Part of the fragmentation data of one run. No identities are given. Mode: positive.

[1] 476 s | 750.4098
#m/z  Intensität
198.955  1
693.350  2
694.360  1
695.348  2
709.298  1
709.382  100
710.385  48
711.382  53
712.384  19
713.389  3
750.420  1

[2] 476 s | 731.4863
#m/z  Intensität
123.089  3
176.973  3
194.983  100
195.987  5
226.934  5
475.250  3
537.482  17
538.492  12
559.470  5
561.446  14
562.451  4
565.476  3
687.400  4
731.483  12

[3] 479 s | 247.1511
#m/z  Intensität
65.998  2
83.027  3
107.031  10
124.060  100
125.063  4
148.063  24
154.049  3
165.092  9

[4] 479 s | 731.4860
#m/z  Intensität
81.038  3
95.055  3
109.073  3
158.941  4
176.974  3
194.984  100
195.982  3
226.936  5
537.486  20
538.488  4
559.467  3
561.447  11
562.452  4
731.484  18

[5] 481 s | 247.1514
#m/z  Intensität
83.028  2
98.029  2
107.032  11
120.054  2
124.060  100
125.063  5
148.062  24
149.068  2
154.047  3
165.090  6
189.093  2

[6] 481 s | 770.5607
#m/z  Intensität
283.251  100
284.252  20
311.283  91
312.286  13
340.311  33
341.314  8
368.346  35
369.346  8
380.304  8
381.316  6
535.433  9
646.581  8
768.488  7
770.561  63

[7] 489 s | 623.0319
#m/z  Intensität
269.925  5
331.944  5
351.952  6
353.948  5
393.963  16
413.970  13
415.964  12
455.983  15
475.991  22
477.985  34
540.004  92
541.004  9
558.015  31
623.032  100

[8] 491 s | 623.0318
#m/z  Intensität
289.931  6
329.945  6
331.944  11
351.951  9
393.963  23
413.973  13
415.964  14
455.985  16
475.989  22
477.984  34
540.004  100
541.005  7
558.014  37
623.031  70

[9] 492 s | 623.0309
#m/z  Intensität
289.931  9
331.942  15
351.951  14
393.963  22
395.965  7
413.970  18
415.966  15
455.984  18
475.990  23
477.985  39
540.003  100
541.005  11
558.014  32
623.030  83

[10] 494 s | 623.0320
#m/z  Intensität
289.930  8
331.943  14
351.950  7
393.965  21
413.970  16
415.967  16
455.982  22
457.978  8
475.989  29
477.984  37
540.004  100
541.008  10
558.016  36
623.031  92

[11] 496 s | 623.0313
#m/z  Intensität
289.930  7
331.946  9
351.951  10
393.964  18
413.970  14
415.968  11
455.985  15
457.980  9
475.990  18
477.987  44
540.005  100
541.006  11
558.016  34
623.031  86

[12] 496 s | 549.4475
#m/z  Intensität
158.944  21
546.502  20
547.211  39
547.328  20
549.448  100

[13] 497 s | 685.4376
#m/z  Intensität
685.437  100

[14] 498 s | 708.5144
#m/z  Intensität
439.200  12
495.265  85
496.267  33
497.266  8
551.326  100
552.331  41
553.332  12
575.464  24
607.391  86
608.391  38
609.393  8
663.455  60
664.457  34
665.464  8

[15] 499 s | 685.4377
#m/z  Intensität
685.437  100

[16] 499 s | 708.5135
#m/z  Intensität
439.196  24
495.264  86
496.268  29
497.272  7
537.486  7
551.327  100
552.329  40
553.336  11
575.465  15
607.393  92
608.395  49
609.400  10
663.458  66
664.455  41

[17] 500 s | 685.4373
#m/z  Intensität
685.437  100

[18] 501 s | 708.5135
#m/z  Intensität
439.198  13
440.201  4
495.264  100
496.265  30
537.486  5
551.327  96
552.330  37
553.335  13
575.464  12
607.390  93
608.393  46
609.395  8
663.456  58
664.459  33

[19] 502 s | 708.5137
#m/z  Intensität
439.196  18
440.200  8
495.264  87
496.266  37
537.483  7
551.327  100
552.330  36
553.335  6
607.389  93
608.392  50
609.397  9
663.457  65
664.459  44
665.464  10

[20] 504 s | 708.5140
#m/z  Intensität
439.199  14
495.263  80
496.265  25
497.269  5
537.484  5
551.327  100
552.329  40
553.329  7
607.390  78
608.395  39
609.397  6
663.454  64
664.461  38
665.462  4

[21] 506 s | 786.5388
#m/z  Intensität
105.041  13
122.069  13
123.068  6
124.060  100
125.063  14
495.265  25
496.266  8
551.328  24
552.331  15
553.336  5
607.391  27
608.395  14
663.456  24
664.458  15

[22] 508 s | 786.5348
#m/z  Intensität
105.040  15
122.070  19
124.060  100
125.062  7
495.261  20
496.266  5
551.325  26
552.322  7
563.461  5
607.388  20
608.394  15
609.409  4
663.453  16
664.461  11

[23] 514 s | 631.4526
#m/z  Intensität
90.945  12
131.005  6
158.939  12
226.936  15
563.467  100
564.469  45
565.465  5
628.592  7
631.451  6

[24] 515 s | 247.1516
#m/z  Intensität
83.028  4
107.031  3
108.035  1
124.060  100
125.063  7
148.063  22
149.069  3
165.090  10
189.093  3

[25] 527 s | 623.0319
#m/z  Intensität
289.932  12
351.951  8
393.962  24
413.972  12
415.967  19
455.981  32
457.980  8
475.991  18
477.984  41
478.988  7
540.006  100
541.005  13
558.017  37
623.032  100

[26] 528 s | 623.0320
#m/z  Intensität
289.932  9
331.943  12
351.953  9
393.964  15
413.969  12
415.969  15
455.985  19
457.979  8
475.992  20
477.987  36
540.004  100
541.005  15
558.014  30
623.032  99

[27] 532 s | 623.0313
#m/z  Intensität
289.930  7
291.924  7
331.941  13
351.951  8
353.949  9
393.964  29
413.972  12
415.963  10
455.985  21
475.993  17
477.985  39
540.004  91
558.015  28
623.032  100

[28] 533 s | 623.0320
#m/z  Intensität
269.924  6
289.932  7
331.946  12
351.954  9
393.964  24
413.976  10
415.965  15
455.983  14
475.988  21
477.988  31
540.005  100
541.012  12
558.015  28
623.033  91

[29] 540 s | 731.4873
#m/z  Intensität
158.942  9
176.976  4
194.983  100
195.988  8
216.907  6
226.935  19
537.483  17
538.492  13
559.459  6
592.495  5
687.440  12
688.437  4
731.481  11

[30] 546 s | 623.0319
#m/z  Intensität
287.934  6
289.931  7
331.944  11
351.951  6
393.963  23
413.970  11
415.968  13
455.982  14
475.989  22
477.983  32
540.003  100
541.006  8
558.017  33
623.032  88

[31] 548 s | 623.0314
#m/z  Intensität
289.929  8
331.944  10
351.952  10
393.965  17
413.973  13
415.968  11
455.985  15
457.979  9
475.991  20
477.985  48
540.005  100
541.008  9
558.013  35
623.031  98

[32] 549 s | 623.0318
#m/z  Intensität
125.965  5
331.943  10
351.951  9
353.946  5
393.962  19
413.967  12
415.967  13
455.982  21
475.988  27
477.986  33
540.004  100
541.005  11
558.018  29
623.031  98

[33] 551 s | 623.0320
#m/z  Intensität
289.931  7
331.944  15
351.950  7
393.965  22
413.973  13
415.966  14
455.981  20
457.980  8
475.990  18
477.986  41
540.005  100
541.008  13
558.015  30
623.031  90

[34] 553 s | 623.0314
#m/z  Intensität
289.930  8
331.944  12
351.951  10
393.964  24
413.971  14
415.967  17
455.983  18
457.976  7
475.990  22
477.986  40
540.004  100
541.006  11
558.016  30
623.033  91

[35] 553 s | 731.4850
#m/z  Intensität
158.942  4
176.972  3
194.984  100
195.986  4
196.985  2
216.907  2
226.938  5
299.249  2
388.843  2
537.485  18
538.491  9
559.467  4
560.470  3
731.483  14

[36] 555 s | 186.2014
#m/z  Intensität
74.063  20
116.030  6
142.132  6
183.068  5
184.075  10
186.201  100

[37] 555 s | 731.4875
#m/z  Intensität
90.945  2
158.943  5
176.970  2
194.983  100
195.988  5
226.936  9
252.862  3
320.854  3
388.849  2
537.484  18
538.487  6
539.492  2
559.470  3
731.488  12

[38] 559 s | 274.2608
#m/z  Intensität
80.914  7
88.044  6
106.058  13
218.091  5
254.234  14
256.249  8
272.244  6
274.261  100

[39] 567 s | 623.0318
#m/z  Intensität
289.932  7
331.945  13
351.950  7
393.963  23
413.971  14
415.966  12
455.983  20
457.978  7
475.989  21
477.985  41
540.004  100
541.006  11
558.016  31
623.031  91

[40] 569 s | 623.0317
#m/z  Intensität
289.932  7
331.942  12
351.953  9
353.947  7
393.963  21
413.970  16
415.965  13
455.983  20
475.989  22
477.985  37
540.003  100
541.005  10
558.016  36
623.031  86

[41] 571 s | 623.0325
#m/z  Intensität
331.943  11
351.950  8
353.947  5
393.964  22
413.971  15
415.967  14
455.983  19
457.979  8
475.989  21
477.985  39
540.004  100
541.006  9
558.015  33
623.032  92

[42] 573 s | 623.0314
#m/z  Intensität
289.931  8
331.944  11
351.952  9
393.963  22
413.971  15
415.965  13
455.984  21
457.979  5
475.991  23
477.986  37
540.004  100
541.006  10
558.015  30
623.032  96

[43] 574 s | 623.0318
#m/z  Intensität
289.931  6
331.944  11
351.952  7
393.963  24
413.971  14
415.966  13
455.982  21
457.979  6
475.989  20
477.985  38
540.004  100
541.006  8
558.014  31
623.031  97

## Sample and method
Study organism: Skin microbe isolates
Acquired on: impact HD
Medium: TSB
Setting: human skin isolate
Extract: SPE HLB, 100% MeOH elution
Material: culture extract of skin isolate
Dataset: Human Skin Microbiome Isolates
Tags: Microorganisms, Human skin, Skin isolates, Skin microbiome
